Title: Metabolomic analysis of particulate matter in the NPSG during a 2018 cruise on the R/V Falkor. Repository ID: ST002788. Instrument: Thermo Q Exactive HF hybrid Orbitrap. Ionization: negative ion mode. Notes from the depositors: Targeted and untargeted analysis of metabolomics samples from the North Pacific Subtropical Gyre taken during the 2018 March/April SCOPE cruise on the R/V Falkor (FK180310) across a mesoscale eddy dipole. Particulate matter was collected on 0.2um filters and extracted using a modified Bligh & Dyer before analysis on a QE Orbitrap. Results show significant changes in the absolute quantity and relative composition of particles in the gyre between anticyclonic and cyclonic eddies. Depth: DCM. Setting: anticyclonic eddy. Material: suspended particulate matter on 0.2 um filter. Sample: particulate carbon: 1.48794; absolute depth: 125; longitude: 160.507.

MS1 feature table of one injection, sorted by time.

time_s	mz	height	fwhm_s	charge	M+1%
1232	61.009	2.5e5	35	-	-
1232	878.210	1.7e5	11	-	-
1232	207.953	1.6e5	14	-	-
1233	61.036	2.1e5	9	-	-
1233	323.899	1.6e5	8	-	-
1233	291.896	4.9e5	35	-	-
1233	243.919	2.6e5	33	-	-
1233	260.537	1.5e5	11	-	-
1234	417.856	5.7e5	26	-	-
1234	523.820	3.5e5	44	-	-
1234	99.019	3.4e5	18	-	-
1234	168.961	3.0e5	64	-	-
1234	247.931	1.9e5	16	-	-
1234	76.987	1.8e5	19	-	-
1235	410.867	2.6e5	38	-	-
1235	845.724	2.4e5	8	-	-
1235	60.974	1.9e5	4	-	-
1235	261.918	1.8e5	7	-	-
1235	161.951	1.7e5	6	-	-
1236	576.802	2.9e5	25	-	-
1236	337.906	2.3e5	21	-	-
1236	390.870	2.3e5	22	-	-
1236	283.264	1.6e5	4	-	-
1237	337.390	2.8e5	47	2	65
1237	61.027	2.7e5	19	-	-
1237	113.034	2.7e5	23	-	-
1237	288.887	2.1e5	6	-	-
1238	107.043	5.3e5	5	-	-
1238	93.008	5.2e5	26	-	-
1238	125.035	4.5e5	20	-	-
1238	663.807	2.9e5	24	-	-
1238	120.019	2.3e5	8	-	-
1238	821.721	1.9e5	4	-	-
1238	139.993	1.9e5	6	-	-
1238	157.122	1.7e5	14	-	-
1238	719.097	1.5e5	6	-	-
1239	81.014	1.9e5	9	-	-
1241	516.831	2.6e5	6	-	-
1241	61.036	2.2e5	12	-	-
1241	708.270	1.6e5	4	-	-
1241	129.055	1.6e5	12	-	-
1241	250.940	1.7e5	23	-	-
1242	496.337	3.1e5	22	-	-
1242	369.386	1.9e5	8	-	-
1243	715.755	3.1e5	14	-	-
1243	549.318	2.2e5	35	-	-
1244	157.051	5.9e5	10	-	-
1244	283.906	5.1e5	12	-	-
1244	171.067	4.3e5	12	-	-
1244	187.062	3.4e5	15	-	-
1244	137.035	3.2e5	26	-	-
1244	133.040	2.8e5	19	-	-
1244	146.035	2.7e5	38	-	-
1244	747.747	2.7e5	10	-	-
1244	96.008	2.2e5	12	-	-
1244	135.944	1.7e5	10	-	-
1244	304.902	1.5e5	9	-	-
1245	302.891	4.5e5	21	-	-
1245	724.774	3.4e5	4	-	-
1245	227.318	3.1e5	7	-	-
1245	337.888	2.4e5	5	-	-
1245	496.836	2.2e5	12	-	-
1245	139.975	2.1e5	20	-	-
1245	71.982	2.0e5	13	-	-
1245	463.849	1.6e5	16	-	-
1246	769.772	4.0e5	19	-	-
1246	759.406	2.3e5	6	-	-
1246	257.930	1.4e5	12	-	-
1247	676.110	3.0e5	15	-	-
1247	185.975	2.9e5	63	-	-
1247	670.761	2.7e5	7	-	-
1247	443.354	2.6e5	19	-	-
1247	143.107	1.7e5	11	-	-
1247	220.918	1.6e5	11	-	-
1248	500.824	5.4e5	35	-	-
1248	450.842	4.4e5	35	-	-
1248	288.896	3.0e5	36	-	-
1249	668.763	3.8e5	43	-	-
1249	651.782	2.7e5	12	-	-
1249	694.265	2.2e5	8	-	-
1249	315.902	2.1e5	5	-	-
1249	73.028	1.9e5	20	-	-
1249	549.818	1.7e5	12	-	-
1249	356.375	3.7e5	18	-	-
1249	189.078	3.6e5	12	-	-
1249	75.008	3.1e5	102	-	-
1249	674.268	2.7e5	12	-	-
1249	249.977	2.4e5	10	-	-
1249	606.785	1.7e5	12	-	-
1249	81.014	1.6e5	10	-	-
1249	80.916	1.5e5	8	-	-
1250	311.882	2.1e5	13	-	-
1251	61.008	1.7e5	6	-	-
1252	311.892	4.2e5	17	-	-
1252	516.333	3.4e5	19	-	-
1252	390.372	3.1e5	13	-	-
1252	789.739	2.9e5	7	-	-
1252	757.748	2.0e5	8	-	-
1253	116.958	5.8e5	38	-	-
1253	314.917	2.2e5	15	-	-
